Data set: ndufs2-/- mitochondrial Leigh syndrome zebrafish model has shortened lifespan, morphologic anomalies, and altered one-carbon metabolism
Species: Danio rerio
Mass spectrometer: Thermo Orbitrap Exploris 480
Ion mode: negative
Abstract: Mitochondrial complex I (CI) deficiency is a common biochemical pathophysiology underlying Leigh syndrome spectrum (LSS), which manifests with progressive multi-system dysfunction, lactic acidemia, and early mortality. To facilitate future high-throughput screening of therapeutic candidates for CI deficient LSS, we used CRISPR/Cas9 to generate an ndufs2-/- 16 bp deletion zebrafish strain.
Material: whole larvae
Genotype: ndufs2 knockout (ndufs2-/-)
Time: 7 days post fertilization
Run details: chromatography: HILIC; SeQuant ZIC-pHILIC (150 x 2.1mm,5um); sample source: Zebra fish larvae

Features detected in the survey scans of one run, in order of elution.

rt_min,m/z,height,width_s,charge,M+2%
7.56,93.046,6.0e5,10,-,-
7.56,156.039,6.0e5,11,-,-
7.56,276.989,5.9e5,6,-,-
7.56,365.052,5.9e5,11,-,-
7.56,154.065,5.9e5,7,-,-
7.58,239.033,2.1e6,14,-,-
7.58,167.035,1.4e6,17,-,-
7.58,170.023,1.4e6,9,-,-
7.58,241.030,1.4e6,10,-,-
7.58,169.015,1.3e6,11,-,-
7.58,229.053,1.3e6,13,-,-
7.58,330.101,1.1e6,14,-,-
7.58,123.009,8.0e5,13,-,-
7.58,126.033,7.9e5,6,-,-
7.58,203.262,7.4e5,7,-,-
7.58,552.140,7.4e5,10,-,-
7.58,187.025,6.3e5,22,-,-
7.58,274.178,5.4e5,9,-,-
7.58,407.120,5.3e5,10,-,-
7.58,202.853,4.9e5,7,-,-
7.58,332.113,4.6e5,10,-,-
7.60,303.053,1.2e6,9,-,-
7.60,139.004,9.9e5,10,-,-
7.60,395.084,9.4e5,16,-,-
7.60,290.089,4.3e5,6,-,-
7.60,183.963,3.7e5,6,-,-
7.60,157.062,2.6e5,31,-,-
7.63,145.062,1.6e6,6,-,-
7.63,181.967,1.5e6,11,-,-
7.63,328.072,1.3e6,7,-,-
7.63,1059.045,9.9e5,23,-,-
7.63,251.055,8.0e5,6,-,-
7.63,630.123,7.0e5,10,-,-
7.63,164.072,6.3e5,46,-,-
7.63,306.034,6.3e5,6,-,-
7.63,928.409,4.9e5,4,-,-
7.63,130.958,4.3e5,4,-,-
7.63,88.004,3.9e5,74,-,-
7.63,1121.553,3.9e5,9,-,-
7.63,537.009,3.6e5,9,-,-
